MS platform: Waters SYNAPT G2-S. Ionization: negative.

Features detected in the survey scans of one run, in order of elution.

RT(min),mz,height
0.91,634.073,6.4e2
0.91,112.040,5.2e2
0.91,253.046,4.7e2
0.91,339.033,4.0e2
0.92,287.041,4.6e3
0.92,247.003,4.4e3
0.92,610.060,1.9e3
0.92,373.038,1.4e3
0.92,284.044,9.2e2
0.92,133.050,8.1e2
0.92,567.055,6.3e2
0.92,307.067,5.6e2
0.92,266.033,4.6e2
0.95,244.976,2.5e3
0.95,165.019,1.5e3
0.95,265.003,1.4e3
0.95,252.018,1.4e3
0.95,227.022,1.1e3
0.95,234.992,5.3e2
0.95,426.020,3.2e2
0.97,369.008,3.3e3
0.97,347.026,2.5e3
0.97,384.981,2.1e3
0.97,325.018,1.9e3
0.97,168.981,1.4e3
0.97,402.992,1.2e3
0.97,388.023,4.9e2
0.97,340.992,4.6e2
0.97,400.942,4.4e2
0.97,248.969,4.3e2
0.97,424.974,3.9e2
0.99,477.126,4.7e3
0.99,419.120,2.5e3
0.99,343.028,1.7e3
0.99,216.098,1.6e3
0.99,338.049,1.4e3
0.99,222.045,8.9e2
0.99,350.110,8.9e2
0.99,515.125,5.3e2
0.99,213.003,4.0e2
0.99,161.034,4.0e2
0.99,409.003,3.3e2
0.99,116.035,3.1e2
1.00,245.012,2.7e3
1.00,219.992,1.7e3
1.00,322.894,1.7e3
1.00,336.040,9.2e2
1.00,417.037,8.3e2
1.00,206.996,5.3e2
1.00,390.991,3.9e2
1.00,324.892,3.2e2
1.02,395.074,4.3e3
1.02,150.042,3.7e3
1.02,281.028,3.5e3
1.02,540.038,2.9e3
1.02,219.008,2.4e3
1.02,135.029,2.3e3
1.02,366.023,2.0e3
1.02,250.039,1.4e3
1.02,321.050,1.4e3
1.02,403.101,1.2e3
1.02,303.084,9.9e2
1.02,207.014,9.8e2
1.02,297.001,9.6e2
1.02,258.063,7.8e2
1.02,558.051,7.6e2
1.02,400.010,7.4e2
1.02,284.938,7.2e2
1.02,399.938,6.1e2
1.02,314.019,5.9e2
1.02,406.962,5.4e2
1.02,417.949,4.9e2
1.02,335.062,4.7e2
1.02,628.068,3.9e2
1.02,146.045,3.8e2
1.02,123.008,3.7e2
1.02,629.057,3.3e2
1.04,418.111,2.8e3
1.04,622.176,2.4e3
1.04,170.045,2.1e3
1.04,141.019,1.5e3
1.04,145.014,1.4e3
1.04,169.050,1.2e3
1.04,102.055,8.1e2
1.04,497.103,7.6e2
1.04,133.015,6.1e2
1.04,223.028,4.6e2
1.04,297.023,4.4e2
1.05,455.087,3.8e3
1.05,477.090,3.0e3
1.05,470.095,2.6e3
1.05,236.971,2.3e3
1.05,315.072,2.2e3
1.05,306.920,2.0e3
1.05,324.076,1.7e3
1.05,243.062,1.6e3
1.05,472.151,1.6e3
1.05,283.141,1.6e3
1.05,144.066,1.5e3
1.05,259.045,9.5e2
1.05,615.225,8.6e2
1.05,383.120,8.6e2
1.05,435.080,7.1e2
1.05,499.071,5.3e2
1.05,311.040,3.7e2
1.05,604.102,3.4e2
1.05,299.137,3.0e2
1.05,340.067,3.0e2
1.07,180.066,3.9e3
1.07,187.072,1.2e3
1.07,186.041,1.2e3
1.07,321.084,9.1e2
1.07,190.965,9.0e2
1.07,163.040,6.9e2
1.07,177.040,6.2e2
1.07,663.131,5.9e2
1.07,302.101,5.7e2
1.07,202.072,5.3e2
1.07,291.065,4.0e2
1.07,240.019,3.7e2
1.09,524.114,4.6e3
1.09,201.088,2.0e3
1.09,279.072,1.8e3
1.09,404.030,1.5e3
1.09,382.138,1.5e3
1.09,364.125,1.4e3
1.09,307.024,1.2e3
1.09,551.162,8.4e2
1.09,221.066,7.3e2
1.09,554.090,3.0e2
1.09,154.051,2.7e2
1.09,100.076,2.7e2
1.09,305.090,2.6e2
1.11,351.121,3.5e3
1.11,253.039,1.8e3
1.11,131.035,1.3e3
1.11,673.094,1.0e3
1.11,101.024,9.1e2
1.11,296.117,8.9e2
1.11,230.067,7.4e2
1.11,373.040,6.5e2
1.11,232.028,6.0e2
1.11,493.124,5.5e2
1.11,398.068,5.3e2
1.11,115.003,4.4e2
1.11,327.035,4.1e2
1.11,715.241,3.6e2
1.11,119.050,2.7e2
1.13,319.067,4.5e3
1.13,257.078,4.2e3
1.13,581.174,4.2e3
1.13,418.111,2.1e3
1.13,217.035,2.0e3
1.13,257.028,1.8e3
1.13,396.055,1.4e3
1.13,199.024,1.3e3
1.13,227.115,9.9e2
1.13,193.035,9.6e2
1.13,459.114,9.0e2
1.13,155.035,8.6e2
1.13,191.055,7.5e2
1.13,203.973,5.1e2
1.13,327.132,5.1e2
1.13,127.040,4.9e2
1.13,290.086,4.6e2
1.13,273.059,2.8e2
1.13,426.068,2.7e2
1.15,295.103,1.8e3
1.15,272.041,1.5e3
1.15,497.116,1.3e3
1.15,225.051,1.1e3
1.15,188.986,9.7e2
1.15,181.012,9.3e2
1.15,282.062,8.4e2
1.15,128.071,8.1e2
1.15,314.098,7.9e2
1.15,188.002,7.8e2
1.15,103.039,6.9e2
1.15,305.053,6.9e2
1.15,203.019,5.3e2
1.15,271.009,4.3e2
1.17,142.051,3.1e3
1.17,357.087,2.3e3
1.17,100.040,1.5e3
1.17,300.073,1.3e3
1.17,173.986,1.1e3
1.17,286.104,1.1e3
1.17,217.976,1.0e3
1.17,483.070,1.0e3
1.17,206.046,8.0e2
1.17,272.995,6.4e2
1.17,515.127,6.1e2
1.17,312.072,5.1e2
1.17,608.184,4.5e2
1.17,260.078,4.2e2
1.17,290.090,3.0e2
1.17,262.039,2.9e2
1.19,206.997,3.6e3
1.19,325.011,2.0e3
1.19,302.088,1.8e3
1.19,130.050,1.3e3
1.19,273.953,1.1e3
1.19,222.044,9.2e2
1.19,232.083,8.9e2
1.19,138.020,8.9e2
1.19,204.088,8.4e2
1.19,602.244,7.9e2
1.19,316.532,6.3e2
1.19,121.029,5.9e2
1.19,522.043,5.9e2
1.19,304.104,4.3e2
1.20,346.056,3.9e3
1.20,200.056,2.8e3
1.20,183.028,7.5e2
1.20,179.035,7.4e2
1.20,197.045,7.2e2
1.20,247.082,4.6e2
1.20,305.048,4.3e2
1.20,214.018,3.9e2
1.20,668.076,3.2e2
1.22,218.067,2.4e3
1.22,162.023,1.8e3
1.22,329.052,1.1e3
1.22,227.104,9.1e2
1.22,156.066,8.0e2
1.22,335.044,5.6e2
1.22,126.056,5.0e2
1.22,218.049,3.9e2
1.22,254.067,3.1e2
1.24,402.996,3.3e3
1.24,308.082,1.6e3
1.24,622.191,1.3e3
1.24,165.021,1.2e3
1.24,412.985,1.1e3
1.24,170.082,8.7e2
1.24,252.029,8.6e2
1.24,331.013,4.7e2
1.24,551.067,4.6e2
1.24,365.046,3.8e2
1.24,168.029,3.0e2
1.25,289.057,3.3e3
1.25,629.055,7.2e2
1.25,325.018,5.8e2
1.25,149.972,4.2e2
1.27,167.035,3.0e3
1.27,362.051,2.5e3
1.27,148.973,2.4e3
1.27,281.028,1.9e3
1.27,217.989,1.5e3
1.27,184.061,1.5e3
1.27,369.008,1.4e3
1.27,277.003,1.4e3
1.27,254.991,1.1e3
1.27,384.981,7.6e2
1.29,113.024,4.3e3
1.29,320.936,4.3e3
1.29,493.085,2.7e3
1.29,188.986,2.6e3
1.29,148.040,1.3e3
1.29,117.055,1.3e3
1.29,298.954,1.2e3
1.29,343.067,8.6e2
1.29,124.016,7.4e2
1.29,471.929,6.9e2
1.29,292.050,6.4e2
1.32,244.999,4.7e3
1.32,481.072,3.8e3
1.32,175.025,3.7e3
1.32,202.072,3.3e3
1.32,336.910,3.0e3
1.32,231.993,1.9e3
1.32,308.100,1.3e3
1.32,101.024,1.3e3
1.32,243.099,1.2e3
1.32,139.040,1.2e3
1.32,134.046,9.1e2
1.32,614.245,8.4e2
1.32,295.131,7.9e2
1.32,306.063,5.7e2
1.32,219.052,4.7e2
1.32,158.925,2.8e2
1.33,298.070,3.6e3
1.33,258.992,3.3e3
1.33,232.029,1.5e3
1.33,200.056,1.0e3
1.33,179.035,1.0e3
1.33,130.087,8.9e2
1.33,341.111,7.8e2
1.33,183.028,7.6e2
1.33,549.110,7.1e2
1.33,212.023,4.8e2
1.33,234.099,3.0e2
1.33,389.109,2.9e2
1.35,383.121,3.2e3
1.35,250.039,3.1e3
1.35,135.031,2.0e3
1.35,337.080,1.7e3
1.35,147.066,1.5e3
1.35,519.100,1.2e3
1.35,438.067,8.3e2
1.35,355.068,6.5e2
1.35,215.002,6.3e2
1.35,129.055,6.0e2
1.35,356.047,4.8e2
1.37,283.069,4.3e3
1.37,202.966,7.4e2
1.37,343.916,5.6e2
1.37,218.013,4.3e2
1.37,276.109,3.4e2
1.37,226.988,3.2e2
1.37,116.929,3.1e2
1.37,289.013,2.8e2
1.39,186.077,3.2e3
1.39,248.971,2.7e3
1.39,141.019,2.3e3
1.39,169.014,1.0e3
1.39,435.080,9.5e2
1.39,547.096,7.0e2
1.39,114.092,6.4e2
1.39,504.099,5.1e2
1.39,475.110,4.2e2
1.39,273.062,4.0e2
1.39,307.065,3.7e2
1.39,306.919,3.5e2
1.39,369.044,3.5e2
1.40,230.013,1.4e3
1.40,402.074,1.0e3
1.40,280.086,9.5e2
1.40,142.087,8.4e2
1.40,175.061,4.6e2
1.40,154.014,4.2e2
1.40,317.087,4.1e2
1.42,143.034,3.5e3
1.42,547.040,2.1e3
1.42,213.088,1.5e3
1.42,193.035,1.4e3
1.42,341.050,1.3e3
1.42,155.035,9.8e2
1.42,351.040,9.3e2
1.42,518.118,8.5e2
1.42,206.049,5.4e2
1.42,281.090,4.9e2
1.42,249.010,4.4e2
1.42,196.061,3.8e2
1.42,269.127,3.6e2
1.44,326.053,4.1e3
1.44,144.066,3.5e3
1.44,379.034,2.1e3
1.44,278.071,1.2e3
1.44,338.052,1.0e3
1.44,187.025,9.1e2
1.44,363.038,8.3e2
1.44,145.050,6.3e2
1.44,339.058,5.9e2
1.44,100.076,5.5e2
1.44,277.058,4.6e2
1.44,178.052,3.5e2
1.44,330.130,3.4e2
1.44,202.110,2.9e2
1.44,377.087,2.7e2
1.45,652.084,2.4e3
1.45,108.045,2.2e3
1.45,367.035,2.1e3
1.45,373.101,1.7e3
1.45,241.047,1.4e3
1.45,301.105,1.4e3
1.45,323.099,8.2e2
1.45,283.092,6.0e2
1.45,131.035,3.0e2
1.47,493.085,3.8e3
1.47,170.046,3.3e3
1.47,250.039,2.2e3
1.47,126.056,2.1e3
1.47,210.039,1.8e3
1.47,398.146,1.5e3
1.47,246.008,1.3e3
1.47,141.056,1.3e3
1.47,375.131,1.2e3
1.47,341.109,1.1e3
1.47,238.076,1.0e3
1.47,188.057,6.8e2
1.47,241.980,4.1e2
1.47,317.051,3.6e2
1.50,116.035,3.7e3
1.50,409.126,2.3e3
1.50,296.081,2.3e3
1.50,344.100,1.8e3
1.50,290.088,1.8e3
1.50,241.083,1.7e3
1.50,172.097,1.6e3
1.50,345.142,1.2e3
1.50,440.083,1.1e3
1.50,259.093,1.1e3
1.50,327.132,9.9e2
1.50,469.545,8.2e2
1.50,477.094,6.3e2
1.50,247.082,3.4e2
1.50,197.093,3.2e2
1.52,313.057,2.9e3
1.52,299.077,2.4e3
